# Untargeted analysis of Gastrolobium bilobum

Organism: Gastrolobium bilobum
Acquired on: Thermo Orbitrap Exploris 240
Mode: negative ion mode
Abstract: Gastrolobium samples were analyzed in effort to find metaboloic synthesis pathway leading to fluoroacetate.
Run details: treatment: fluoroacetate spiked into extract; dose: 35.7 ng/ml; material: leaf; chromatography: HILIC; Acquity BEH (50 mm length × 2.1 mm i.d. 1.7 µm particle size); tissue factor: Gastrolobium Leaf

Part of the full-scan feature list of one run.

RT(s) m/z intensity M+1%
125 203.0877 4.5e4 -
126 68.0016 1.2e5 -
126 469.1175 1.1e5 -
126 535.1772 3.5e5 -
126 523.0893 2.9e5 -
126 120.0315 2.1e5 -
126 547.1885 1.6e5 -
126 509.0209 7.6e4 -
126 142.8967 5.2e4 -
126 418.1204 1.2e5 -
126 182.9985 9.0e4 -
126 157.8719 5.7e4 -
126 190.8883 4.7e4 -
126 505.1775 5.1e5 22
126 359.1196 4.9e5 12
126 376.1098 3.7e5 -
126 394.8909 9.0e4 -
126 395.0185 7.5e4 -
126 427.1071 3.8e5 13
126 313.1140 1.8e5 -
126 349.0907 1.3e5 -
126 367.9066 1.2e5 -
126 349.0758 9.4e4 -
126 226.9965 7.6e4 -
126 281.0879 2.5e5 -
126 99.0088 4.7e4 -
127 213.0493 1.5e5 -
127 371.1195 1.3e5 -
127 316.9478 1.1e5 -
127 327.0310 2.5e5 -
127 145.0619 1.5e5 -
127 225.0616 1.2e5 -
127 281.0369 5.7e4 -
127 250.0180 4.6e4 -
127 146.9660 2.0e5 -
127 357.1041 6.4e4 -
127 68.9958 1.1e5 -
127 207.0510 9.7e4 -
127 182.9992 8.9e4 -
127 290.9811 5.8e4 -
127 182.9801 5.7e4 -
127 313.0307 7.7e4 -
127 191.0707 4.8e4 -
127 446.1517 8.8e4 -
127 186.9342 5.5e4 -
128 104.0353 5.4e5 -
128 318.0808 3.3e5 -
128 172.0227 2.9e5 -
128 244.9633 2.4e5 -
128 189.0130 1.6e5 -
128 231.0598 1.4e5 -
128 240.0102 1.2e5 -
128 307.9976 7.9e4 -
128 319.0646 7.8e4 -
128 203.9602 7.4e4 -
128 290.9708 6.2e4 -
128 260.0388 5.6e4 -
128 245.0337 5.2e5 -
128 347.0596 1.8e5 -
128 332.9859 5.8e4 -
128 385.1245 4.6e4 -
128 162.9781 4.5e4 -
128 383.0837 1.7e5 -
128 91.0000 4.1e5 -
128 405.0652 1.6e5 -
128 243.0346 1.5e5 -
128 273.9786 1.3e5 -
128 311.0224 1.1e5 -
128 143.9520 4.4e4 -
128 175.0472 2.9e5 -
128 82.9719 5.5e4 -
128 79.0176 5.3e4 -
128 185.9474 4.8e4 -
128 132.0414 1.5e5 -
128 391.8711 6.9e4 -
128 289.0171 6.4e4 -
128 96.9696 5.7e4 -
128 329.0825 5.5e4 -
128 273.9423 4.5e4 -
129 323.1096 6.4e4 -
129 199.0336 5.0e5 -
129 285.0816 2.1e5 -
129 345.0915 1.9e5 -
129 230.9709 9.2e4 -
129 353.0691 8.2e4 -
129 276.9764 7.0e4 -
129 355.0460 6.2e4 -
129 100.9335 5.2e4 -
129 273.0204 4.9e4 -
129 271.9744 2.6e5 -
129 267.0211 2.2e5 -
129 216.0237 1.6e5 -
129 421.0564 7.1e4 -
129 365.0215 7.0e4 -
129 289.0399 7.5e4 -
129 344.9643 4.5e4 -
129 68.9958 1.2e5 -
129 335.0084 1.0e5 -
129 189.9969 6.8e4 -
129 247.9600 4.6e4 -
129 146.9660 2.2e5 -
129 182.9778 1.0e5 -
130 290.9524 1.1e5 -
130 260.0470 6.5e4 -
130 288.9546 1.5e5 -
130 210.8838 4.8e4 -
130 57.9757 4.5e4 -
130 68.9958 1.1e5 -
130 144.9234 5.3e4 -
130 188.9418 1.3e5 -
130 217.9919 1.3e5 -
130 324.0313 6.8e4 -
130 273.9422 6.3e4 -
130 157.9313 6.0e4 -
130 194.9885 6.0e4 -
130 305.0491 3.0e5 -
130 254.0518 2.6e5 -
130 233.9363 2.3e5 -
130 315.0811 2.2e5 -
130 337.0633 2.2e5 -
130 325.0778 1.6e5 -
130 359.0451 1.5e5 -
130 360.0912 1.4e5 -
130 128.0353 1.3e5 -
130 313.9583 1.0e5 -
130 338.1094 1.0e5 -
130 286.9739 9.5e4 -
130 317.0102 9.0e4 -
130 355.0459 8.7e4 -
130 231.9165 8.3e4 -
130 248.9218 7.7e4 -
130 362.8755 7.6e4 -
130 168.0278 7.1e4 -
130 300.9196 6.2e4 -
130 422.9482 5.2e4 -
130 408.8806 5.2e4 -
130 192.0538 4.9e4 -
130 369.0009 4.5e4 -
130 236.0153 4.0e5 -
130 214.0333 3.3e5 -
130 390.8702 2.5e5 -
130 331.9842 2.5e5 24
130 147.0299 2.1e5 -
130 304.0027 1.5e5 -
130 302.0495 1.2e5 -
130 115.0037 1.1e5 -
130 245.9710 1.1e5 -
130 249.9423 8.4e4 -
130 376.0555 8.2e4 -
130 427.0327 6.3e4 -
130 449.9327 4.9e4 -
131 330.0439 4.6e4 -
131 299.9191 5.3e5 -
131 343.0457 2.1e5 -
131 237.0617 1.1e5 -
131 371.9900 7.2e4 -
131 105.0193 1.7e5 -
131 269.0880 1.1e5 -
131 189.0404 6.4e4 -
131 68.9958 1.4e5 -
131 180.9731 1.4e5 -
131 264.9347 4.4e4 -
131 248.9605 2.2e5 -
131 75.0087 1.7e5 -
131 236.8305 6.3e4 -
131 384.9354 5.8e4 -
131 395.0186 5.3e4 -
131 222.9837 1.3e5 -
131 316.9480 1.1e5 -
131 157.8719 5.2e4 -
131 89.0244 5.6e5 -
131 327.0310 2.4e5 -
131 201.0017 9.8e4 -
131 155.8742 9.5e4 -
131 144.9235 4.6e4 -
132 326.9034 1.9e5 -
132 455.1019 8.8e4 -
132 462.8781 4.4e4 -
132 290.9710 8.6e4 -
132 461.1513 9.1e4 -
132 332.0835 5.3e4 -
132 305.0646 5.0e4 -
132 394.8906 1.2e5 -
132 171.0064 1.0e5 -
132 404.1048 9.8e4 -
132 227.0583 8.2e4 -
132 247.9600 4.9e4 -
132 258.9159 1.6e5 -
132 377.0859 6.0e4 -
132 418.1203 8.1e4 -
132 116.9286 7.7e4 -
132 469.1176 7.2e4 -
133 401.1302 1.3e5 -
133 238.9939 4.6e4 -
133 182.9990 1.1e5 -
133 547.1886 5.2e4 -
133 80.0016 5.0e4 -
133 188.9331 5.0e4 -
133 188.9419 5.9e4 -
133 90.9998 3.3e5 -
